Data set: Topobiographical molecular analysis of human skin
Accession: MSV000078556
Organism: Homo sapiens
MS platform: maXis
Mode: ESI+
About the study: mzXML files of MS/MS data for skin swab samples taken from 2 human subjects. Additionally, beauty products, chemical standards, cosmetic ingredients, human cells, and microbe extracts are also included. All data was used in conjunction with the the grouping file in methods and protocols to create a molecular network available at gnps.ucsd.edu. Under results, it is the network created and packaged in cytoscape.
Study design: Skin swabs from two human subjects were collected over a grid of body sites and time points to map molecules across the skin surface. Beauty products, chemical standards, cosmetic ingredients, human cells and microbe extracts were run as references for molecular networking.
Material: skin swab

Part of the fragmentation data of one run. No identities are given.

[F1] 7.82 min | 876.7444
874.5384 616
873.5580 467
861.6241 446
860.6431 701
859.6440 999
743.9039 553
574.4083 595
387.2274 446
337.1075 510
323.3041 425
313.3067 765
283.2561 510
269.2842 467
239.1579 446
233.1760 553
221.1414 510
177.1071 829
133.0888 489
117.0918 616
116.8854 510
97.0989 467
89.0612 510

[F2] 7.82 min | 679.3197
677.4520 48
644.5038 43
613.3314 36
603.4053 62
599.4977 43
598.4984 46
422.2729 34
407.3186 41
367.1342 109
366.1390 162
365.1365 999
359.2408 34
339.1037 81
338.1085 119
337.1025 363
327.2056 34
283.2561 33
282.2731 36
204.1651 46
167.0747 38
149.0584 41
105.0676 33

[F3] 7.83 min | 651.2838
649.4938 47
649.4210 62
631.4664 43
471.3054 42
444.3779 35
426.3851 70
425.3722 38
349.2193 33
339.2166 37
339.1086 78
338.1075 390
337.1044 999
299.2644 35
295.1100 35
261.1022 35
246.1608 37
245.2258 45
232.9930 35
211.1013 38
189.1445 42
149.0632 33
109.0981 45

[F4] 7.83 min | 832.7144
815.6099 999
541.4285 300
493.3473 328
485.2701 300
432.3137 300
419.3688 328
371.9458 371
337.0908 328
303.1950 285
287.1849 456
277.1421 285
261.1440 328
251.1806 314
242.9674 300
239.1210 328
221.1442 328
200.1367 357
178.1096 300
133.0861 671
127.1487 300
117.0915 399
115.0781 357

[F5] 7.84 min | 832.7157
829.5617 298
816.6275 610
815.6054 999
799.5386 298
592.3615 389
503.3193 311
502.3083 363
425.3877 285
371.2173 311
365.1398 376
337.1029 389
327.1982 311
313.3075 493
302.2193 350
293.1729 298
265.1644 298
219.0438 298
177.1083 415
169.1939 311
134.0893 324
133.0858 584
117.0903 493

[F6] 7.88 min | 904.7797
888.6783 348
887.6671 362
789.0550 333
734.2233 348
730.9673 348
690.3796 304
591.3730 290
564.3458 290
475.3416 304
464.3516 304
424.1916 290
413.2513 348
365.1251 290
347.2881 449
337.1056 680
307.0957 348
289.2390 304
267.2685 376
231.1923 999
177.1160 290
173.1531 652
115.1171 318

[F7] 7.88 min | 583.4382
569.4302 999
568.4977 849
565.4731 625
562.5225 899
550.4856 574
532.5134 750
532.4630 799
427.3631 649
416.4506 550
327.3353 525
312.2570 525
280.2657 525
278.2523 550
262.2613 750
251.1271 525
247.1477 625
239.1027 625
233.2269 599
202.9823 625
189.0489 599
149.0609 550
107.0909 500

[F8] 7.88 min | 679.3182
676.5721 40
659.1596 46
629.9288 42
603.4448 39
591.2183 37
590.3484 50
498.3596 37
401.2142 46
367.2025 48
367.1502 89
366.1396 264
365.1367 999
339.1150 39
338.1110 154
337.1046 602
316.9577 42
303.0913 56
263.1659 52
217.1618 37
167.1108 39
124.0382 54
117.0897 40

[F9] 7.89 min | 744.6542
742.5340 140
741.6697 113
729.5604 91
728.5559 506
727.5551 999
599.8746 85
503.3045 149
482.8138 82
366.1401 79
357.3367 113
342.3130 79
337.1040 104
313.3102 116
309.1956 161
239.1457 85
222.1478 131
221.1391 168
219.1246 110
179.1351 79
177.1136 232
146.1140 79
133.0868 186

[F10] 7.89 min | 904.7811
888.6708 266
887.6579 278
837.4850 291
743.3239 266
707.5052 240
671.4422 240
559.3922 266
541.4286 266
463.2617 190
433.3852 278
425.2979 240
409.2431 240
329.2987 253
310.2220 253
293.2345 278
289.2348 417
232.1913 278
231.1941 999
217.1823 316
215.8569 240
173.1529 670
121.1060 316

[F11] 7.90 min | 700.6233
697.5186 129
685.5467 283
684.5333 422
683.5273 999
533.4221 139
459.2781 242
377.1909 160
357.3305 139
353.2156 185
337.1165 124
314.3083 160
313.3040 160
309.1908 124
245.1387 118
226.9536 124
221.1391 211
153.0908 118
148.0963 118
133.0853 304
105.0309 242
97.1028 134
92.0544 113

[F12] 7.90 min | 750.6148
747.5860 736
746.5905 868
729.5717 868
717.5309 763
629.4596 552
612.1700 657
612.0914 710
588.9722 552
482.3683 631
481.1943 578
365.1234 526
354.2311 605
337.0956 683
301.2180 605
272.1567 631
269.7151 578
231.1998 526
185.0785 605
177.1160 999
121.0995 526
121.0623 552
115.0696 526

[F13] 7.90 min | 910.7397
907.6892 904
906.6950 999
858.5900 476
835.5700 452
791.5167 476
774.5391 500
753.0100 476
585.3539 452
535.1962 452
499.3853 547
479.4034 476
479.3511 523
438.2038 404
410.8053 476
382.1383 571
348.0871 666
337.1118 618
335.8800 571
263.1497 547
232.1986 452
213.1487 452
144.0877 452

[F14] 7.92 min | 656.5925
641.5038 170
640.5083 381
639.5058 999
558.5222 98
550.3384 90
416.2560 185
415.2545 109
358.3361 117
338.1082 128
337.2075 94
313.3091 140
309.2665 106
309.1865 117
265.1642 87
261.1278 87
246.9724 87
225.2553 173
177.1123 309
161.1098 124
149.1312 90
133.0881 155
97.0244 98

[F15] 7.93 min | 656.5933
642.5102 39
641.5087 82
640.5070 362
639.5035 999
595.4809 49
415.2531 171
371.2245 45
357.3396 71
353.2205 36
338.1038 39
327.2010 58
313.3089 101
310.1938 49
309.1895 89
269.2877 63
265.1664 39
221.1391 159
177.1106 207
175.1000 40
161.1142 39
133.0861 241
117.0915 42

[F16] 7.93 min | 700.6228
698.5110 338
685.5314 324
684.5356 732
683.5291 999
537.3600 380
458.7638 338
357.3357 450
357.2122 493
338.1049 338
337.1010 380
325.2052 324
313.3141 493
284.2743 324
283.2627 464
261.2339 380
233.1964 380
217.0767 338
183.1010 380
177.1132 394
135.0499 324
134.0927 324
109.1022 577

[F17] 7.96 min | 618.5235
616.5657 999
616.4055 693
615.5096 795
614.5104 469
598.4872 775
581.3967 469
518.2668 469
450.2735 469
432.3511 469
419.3445 551
347.2243 816
337.1046 469
327.2453 469
308.2221 489
295.1682 428
286.2625 428
207.1020 448
177.0816 428
149.0997 510
141.1080 428
123.1010 510
106.0707 428

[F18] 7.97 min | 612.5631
597.4818 109
596.4819 299
595.4774 999
507.4297 38
371.2266 177
358.3401 25
357.3362 113
327.2050 30
315.3138 27
314.3141 23
313.3095 182
309.1923 25
283.1758 33
269.2852 32
265.1663 72
225.2616 31
222.1487 22
221.1377 116
178.1166 29
177.1115 174
161.1163 35
133.0867 148

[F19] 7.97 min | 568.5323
553.4618 84
552.4542 309
551.4517 999
463.3870 33
358.3426 26
357.3383 73
353.0123 24
328.2034 37
327.2007 216
313.3106 157
283.1682 35
279.1418 25
265.1596 34
253.1825 30
239.1514 44
221.1388 105
177.1119 110
161.1185 39
156.1839 25
134.0882 35
133.0848 121
117.0893 40

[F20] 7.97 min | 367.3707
365.1370 999
326.3036 53
301.2920 45
299.2886 39
261.2556 44
248.2492 50
247.2397 43
243.0964 41
215.1807 31
173.1312 35
165.1707 42
159.1154 98
147.1144 109
145.1007 136
135.1196 39
133.0995 66
131.0845 67
121.0995 44
119.0875 36
107.0827 35
105.0699 52
95.0836 36

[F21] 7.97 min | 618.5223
616.5726 642
615.5193 714
599.4219 821
598.4862 750
597.4808 678
572.4613 678
549.2247 785
365.1344 857
337.1128 999
327.2130 714
315.1973 964
307.2838 928
299.2061 678
275.9850 750
268.1631 892
259.1205 999
237.1084 714
213.1226 714
191.0691 928
142.1112 750
141.1129 750
113.0608 928

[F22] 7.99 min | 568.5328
553.4598 54
552.4549 384
551.4509 999
507.4238 31
463.3959 29
358.3360 24
357.3362 79
328.2023 29
327.2009 159
314.3146 27
313.3107 120
309.1917 21
269.2840 29
265.1665 26
239.1505 22
225.2598 21
221.1379 69
178.1156 24
177.1122 107
133.0858 172

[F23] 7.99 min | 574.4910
572.4749 674
572.4183 525
572.3254 674
571.5005 724
571.3208 525
560.4460 549
529.4023 525
504.2268 549
366.1438 624
365.1350 999
361.2107 525
338.1067 699
337.1057 799
312.1757 724
309.2701 574
297.2042 600
277.2349 549
261.1108 974
213.0413 600
151.1510 624
128.0472 699
111.0800 674

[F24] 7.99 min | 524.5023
522.5912 45
522.3445 32
509.4344 129
508.4281 288
507.4236 999
463.4056 47
419.3735 30
357.3410 61
337.1180 29
314.3077 40
313.3107 111
284.1772 49
283.1759 226
265.1588 25
205.0810 25
195.1203 35
177.1125 82
137.1119 24
133.0854 139
117.0905 26
111.1198 49
105.0676 24

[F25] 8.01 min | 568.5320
553.4598 151
552.4530 536
551.4515 999
508.4267 126
366.1591 57
357.3344 72
327.2011 250
314.3144 79
313.3047 109
297.0432 62
269.2830 79
265.1661 101
254.1452 57
223.0377 54
221.1349 62
195.1222 57
177.1122 156
174.1437 54
167.1827 77
133.0880 91
131.0662 57
113.1284 72

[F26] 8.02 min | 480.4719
465.4040 66
464.4025 283
463.3987 999
313.3096 44
269.2851 34
240.1525 33
239.1487 214
225.2577 21
195.1220 21
177.1125 72
133.0861 144

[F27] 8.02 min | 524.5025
522.5930 39
517.8595 29
510.4655 30
509.4284 54
508.4286 430
507.4250 999
499.0965 30
441.3691 25
419.3713 41
357.3396 109
314.3141 55
313.3095 129
284.1779 45
283.1759 218
265.1633 53
233.1358 27
221.1369 69
177.1120 128
175.1001 27
134.0930 41
133.0857 126
111.1184 26

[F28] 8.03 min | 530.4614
528.4284 999
528.3673 258
527.4655 419
527.3947 371
510.3900 242
449.4427 355
365.1343 355
332.3220 355
315.1690 355
285.1736 355
239.1457 338
237.1451 322
211.1302 371
187.1509 338
165.0557 338
142.9396 387
115.0739 355
106.0727 387

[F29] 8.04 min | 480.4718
465.4070 97
464.4025 346
463.3991 999
419.3671 30
357.3373 34
313.3110 89
269.2824 51
240.1519 64
239.1489 321
225.2569 33
195.1253 34
178.1153 24
177.1108 76
151.0963 32
141.1145 25
133.0870 152
117.0906 30

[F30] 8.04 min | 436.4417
421.3811 32
420.3775 306
419.3723 999
314.3134 23
313.3102 99
225.2616 24
196.1259 44
195.1223 470
177.1114 53
133.0851 143

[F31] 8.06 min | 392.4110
377.3368 37
376.3481 270
375.3446 999
313.3114 81
291.1917 34
281.2352 34
261.1376 34
260.1649 35
225.2549 112
220.2197 34
208.8999 40
157.1048 78
155.1769 62
152.0978 78
151.0966 992
133.0863 491
127.1483 75
126.1396 38
107.0729 65
97.1008 35
95.0803 35
89.0619 44

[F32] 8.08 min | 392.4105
383.3651 156
376.3466 212
375.3468 823
349.1898 88
313.3112 88
311.2525 88
310.2536 108
309.2737 148
269.2909 108
227.1604 88
185.1382 96
177.1557 92
152.0998 188
151.0962 999
149.0269 104
147.1155 96
144.0949 96
139.1471 96
137.1003 84
134.0882 84
133.0870 268
111.1269 104

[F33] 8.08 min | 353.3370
351.2062 311
332.2926 508
331.3009 999
330.0461 344
329.1183 458
319.7746 327
317.3259 360
313.2867 639
307.2642 344
296.2966 327
285.2911 360
279.2668 295
264.2701 344
257.9089 393
231.8049 311
186.9796 311
181.0861 311
156.9552 393
149.1022 458
126.9785 311

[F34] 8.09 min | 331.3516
285.0259 52
274.0263 49
273.8848 54
209.1143 54
153.1646 65
150.0619 176
149.0597 999
131.0002 52
107.9631 60
107.0711 111
107.0395 60
105.0340 277
75.0109 65

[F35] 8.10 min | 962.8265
959.6533 275
946.6984 312
945.7177 362
937.9241 362
521.4360 300
497.3482 300
405.2950 312
403.0285 262
347.2810 437
331.2104 300
289.2333 275
282.2667 287
249.2026 350
232.1980 462
231.1954 537
217.1795 275
199.1143 287
175.1344 462
173.1572 799
125.0567 250
117.0915 999
101.0950 250

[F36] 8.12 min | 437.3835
435.2119 619
419.3672 952
391.3375 737
347.2603 547
323.2362 642
309.1932 523
291.1578 523
271.2193 547
269.1505 594
229.1937 547
227.2412 523
219.2029 523
213.1315 594
195.1239 523
190.8959 523
185.1082 571
177.1180 547
149.0536 523
135.1227 571
133.1022 999
133.0847 523
107.0853 642

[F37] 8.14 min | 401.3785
398.3556 376
385.3477 449
385.0511 405
383.3334 999
382.3365 348
368.2660 362
291.2629 810
267.7073 333
257.1908 333
253.1971 376
197.1327 348
191.1459 348
184.1221 333
175.1122 318
163.1453 362
160.0868 391
155.1122 449
142.0794 348
135.1178 362
132.0834 333
109.0981 318
95.0849 550

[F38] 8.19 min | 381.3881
379.3128 188
337.3246 140
287.2753 145
255.2081 387
241.1936 193
233.2280 209
233.1540 140
227.1856 209
213.1608 177
199.1493 209
173.1333 242
161.1294 177
160.1180 140
159.1166 484
149.1337 140
148.1191 236
147.1172 419
145.1003 999
133.0994 193
131.0867 274
130.0871 134
105.0718 199

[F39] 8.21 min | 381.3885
354.3286 392
299.2728 432
287.2757 364
277.2615 364
255.2042 405
250.0853 337
241.1912 337
223.1150 364
191.1818 635
159.1153 810
157.1074 567
151.1486 337
147.1153 743
145.1004 999
141.1175 337
131.0856 337
128.0540 337
119.0859 324
111.1115 351
109.0988 324
106.0748 351
82.9857 337

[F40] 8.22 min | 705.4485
702.5060 82
627.4240 85
605.4570 82
587.4598 95
586.4402 361
585.4340 464
541.3997 160
519.8298 89
494.0368 75
431.2026 82
406.3043 82
366.1419 385
365.1353 999
300.2767 75
287.1497 82
273.1779 82
239.0838 130
225.0437 78
221.0805 85
167.1442 85
163.0744 78
130.0779 92

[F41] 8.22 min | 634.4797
632.5528 169
629.0160 88
559.4190 335
555.4647 208
554.4614 999
538.4440 127
537.4346 201
505.6523 92
469.8952 88
465.4492 88
432.1031 78
427.3508 81
426.3765 88
337.1567 85
289.3288 102
289.1259 85
284.2697 106
241.2103 88
184.8812 95
177.1134 106
141.1143 117
107.0827 88

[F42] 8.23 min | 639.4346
637.4737 89
636.4498 71
631.4769 44
619.4911 69
594.9081 44
562.4516 50
561.4279 140
560.4209 172
559.4159 999
558.0482 50
536.8905 42
529.2745 42
495.4432 39
480.3531 42
345.2329 50
342.7805 39
257.2548 53
229.1998 42
199.1199 50
156.0746 42
142.0686 42
125.0923 39

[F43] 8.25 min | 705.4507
626.5227 96
605.4879 79
604.4490 165
603.4307 122
590.4012 86
586.4374 149
585.4317 625
469.3693 103
452.3347 79
449.3203 103
371.2406 76
366.1375 208
365.1352 999
337.1020 96
279.7034 76
275.1630 79
272.1960 76
265.1036 106
239.0893 109
161.1376 93
142.9394 76
137.0049 89

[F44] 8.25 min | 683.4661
681.4334 98
605.4583 72
605.3607 69
604.5293 101
604.4456 477
603.4446 999
601.4923 106
600.4891 74
599.5008 119
598.4675 90
559.4109 93
367.1362 95
366.1374 225
365.1393 154
338.1006 69
337.1038 106
267.1286 64
262.1893 66
253.2046 64
227.1327 64
199.0188 66
163.0717 66

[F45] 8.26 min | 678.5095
678.5191 59
676.5731 48
675.4868 50
603.4405 116
599.7089 52
599.4926 135
598.4871 407
582.4679 153
581.4574 83
367.1718 52
366.1361 313
365.2008 46
365.1336 999
338.1023 160
337.1046 730
333.1815 48
313.6740 50
279.2248 52
267.1611 50
195.1222 50
149.0584 48
126.9672 48

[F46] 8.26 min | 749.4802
747.5529 202
746.5604 122
743.0523 147
669.5090 122
669.4610 122
649.4709 126
648.4753 139
647.4651 206
630.4633 655
629.4572 999
614.4839 109
552.7759 126
337.1028 126
305.8875 118
299.2368 105
249.8901 105
241.1952 105
235.1737 105
200.9701 113
173.1527 160
133.0930 101
115.1077 109

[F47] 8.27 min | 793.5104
791.5914 415
705.3819 329
693.5012 255
692.5024 999
691.4893 489
675.5015 244
674.4733 468
673.4922 797
672.4003 234
507.3119 234
370.3712 287
365.1446 531
337.1026 415
299.0407 223
261.1985 234
258.2408 223
257.0090 287
239.1178 223
207.1447 244
177.0867 298
160.1094 234
108.9673 298

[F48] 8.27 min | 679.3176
677.5317 38
677.3591 38
649.4396 45
604.4420 47
603.4431 119
600.4781 54
599.4960 77
598.4866 115
585.3197 54
581.4554 40
427.3462 38
367.1439 59
366.1389 267
365.1338 999
363.8719 45
338.1074 72
337.1049 410
328.7286 42
313.2655 40
299.1852 42
149.0583 44
123.0413 38

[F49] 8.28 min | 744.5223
742.5414 106
741.5192 126
738.6416 122
724.5406 85
663.4401 158
657.4855 97
654.4047 122
648.4676 503
647.4694 999
644.5338 93
629.4658 207
594.7037 110
580.4665 102
430.2819 93
365.1284 154
339.2699 85
248.0297 89
214.1502 179
209.0780 106
187.0746 89
171.1340 93
118.9624 85

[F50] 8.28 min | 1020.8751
1018.6345 303
1017.6917 318
1003.7595 333
729.4677 303
727.5142 318
446.2697 318
407.3145 348
387.3173 363
367.2097 348
359.8099 333
337.1163 288
273.1678 318
261.1471 303
253.0621 288
247.1443 303
232.2045 333
231.1906 348
217.1763 560
173.1538 999
160.1044 288
151.0751 333
115.1107 469

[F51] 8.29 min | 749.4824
747.4763 168
745.5206 144
669.5104 168
648.4780 269
631.4593 180
630.4437 287
629.4619 999
454.4048 138
385.8005 150
332.1732 138
285.8655 168
272.2025 156
269.7183 185
261.1150 138
239.0861 150
232.1924 275
217.1499 138
198.9542 138
195.0576 168
141.1268 144
134.0904 144
102.0668 144

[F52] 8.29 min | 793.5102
692.4892 331
691.4983 248
674.4925 326
673.4808 999
497.3654 121
458.4104 143
450.3154 127
401.1501 132
381.1010 127
365.1355 121
350.9529 121
343.3437 143
338.1100 193
331.1629 116
319.2306 116
293.2207 166
239.0870 116
233.1721 127
173.1532 116
163.1529 116
107.0847 132
97.0695 171

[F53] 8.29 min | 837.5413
783.3955 480
737.5344 559
736.5352 619
719.4973 400
718.5200 799
717.5090 999
705.4596 460
661.3560 400
517.3525 480
497.3654 500
495.1949 420
494.3590 420
381.3534 480
285.1667 460
269.2460 500
266.0993 400
233.1751 400
222.1239 460
195.1194 460
173.1506 420
164.1118 619
119.0861 400

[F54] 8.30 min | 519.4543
517.3889 148
513.8660 403
513.3658 618
512.4026 124
511.8949 263
511.3940 612
510.8929 999
502.3844 124
449.3230 115
381.1166 88
328.2638 215
307.7404 85
301.2179 103
299.2381 139
289.2376 82
272.2011 79
269.7182 263
233.1782 151
231.1939 145
214.1526 139
173.1538 330
115.1136 221

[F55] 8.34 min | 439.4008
423.3669 593
379.3022 359
269.2234 359
255.2327 359
241.2193 999
235.1742 328
228.2554 328
180.1001 484
163.1073 344
163.0793 702
149.0936 406
149.0608 578
135.1170 390
135.0823 422
131.0844 593
129.9871 328
123.1186 406
121.1016 359
117.0703 609
107.9671 749
107.0857 344
105.0676 422

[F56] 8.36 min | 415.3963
413.1379 617
412.3502 617
397.3268 441
394.3378 676
355.3322 558
338.1064 558
299.8977 676
267.2163 764
211.1388 558
165.0838 588
149.1021 588
147.1155 558
141.0936 470
133.0999 558
129.0684 705
123.1164 617
119.0818 705
107.0826 793
105.0700 999
91.0537 617

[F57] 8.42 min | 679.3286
677.4510 65
676.5975 77
676.5114 50
675.1312 54
617.3515 45
472.8306 50
367.1461 73
366.1382 319
365.1350 999
339.1117 58
338.1081 112
337.1786 54
337.1038 648
336.2227 50
303.2436 50
286.0002 43
283.2730 71
253.2205 47
184.8352 50
157.0773 52
150.1334 56
123.9408 43

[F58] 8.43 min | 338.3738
336.2043 234
321.3110 999
303.3033 432
268.2672 297
247.2383 216
240.2372 342
221.2300 207
219.2074 360
215.9475 243
184.1703 468
183.0284 207
156.1353 234
139.1075 225
128.1127 252
125.1367 207
123.1170 261
113.0946 216
111.1182 252
109.0989 351
100.0779 207
99.0443 216
97.0989 270

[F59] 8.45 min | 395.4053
393.2961 274
297.2596 219
275.2708 364
255.2101 525
241.1945 509
213.1612 367
207.2106 200
173.1314 261
161.1310 332
159.1152 999
157.1035 358
151.1472 222
148.1220 232
147.1160 370
145.1004 632
133.1008 783
131.0848 409
129.0675 258
119.0857 261
117.0693 190
109.1012 277
105.0688 473

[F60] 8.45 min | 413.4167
411.3614 252
396.3697 240
395.3665 999
302.1434 124
301.1369 93
259.2036 105
255.2085 98
247.2456 98
241.1901 105
235.2394 140
233.2229 88
219.1718 88
213.1637 98
187.1474 90
173.1315 93
171.1122 93
161.1330 86
159.1158 190
157.0985 112
135.1181 88
117.0695 98
107.0818 90

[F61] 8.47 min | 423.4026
339.2664 491
328.2713 438
327.2685 999
313.2509 240
285.2190 240
259.2079 257
217.1942 590
215.1777 251
205.1592 257
201.1649 257
193.1579 263
187.1464 263
161.1320 304
145.1005 275
137.1341 251
135.1157 316
133.0963 368
123.1182 485
119.0851 333
109.1024 304
107.0853 386
105.0689 380

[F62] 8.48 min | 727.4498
684.3843 54
624.4759 54
413.2676 78
387.2000 51
385.0277 61
382.2743 49
339.1102 81
338.1082 399
337.1039 999
336.9485 51
327.1517 51
309.2666 56
309.1932 49
306.1485 54
275.0706 66
270.7087 59
245.1666 61
197.1550 69
157.0847 54
149.0560 51
139.1121 54
133.9914 54

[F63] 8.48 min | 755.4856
752.6662 46
752.5789 46
621.4189 48
482.7832 63
397.2888 50
393.3065 48
367.1394 76
366.1422 194
365.1352 999
337.1075 57
298.7453 46
289.2361 84
277.9239 44
269.7151 50
263.1526 48
233.1721 46
210.9655 48
185.1461 67
173.1349 50
148.0986 48
146.0995 48
117.0940 46
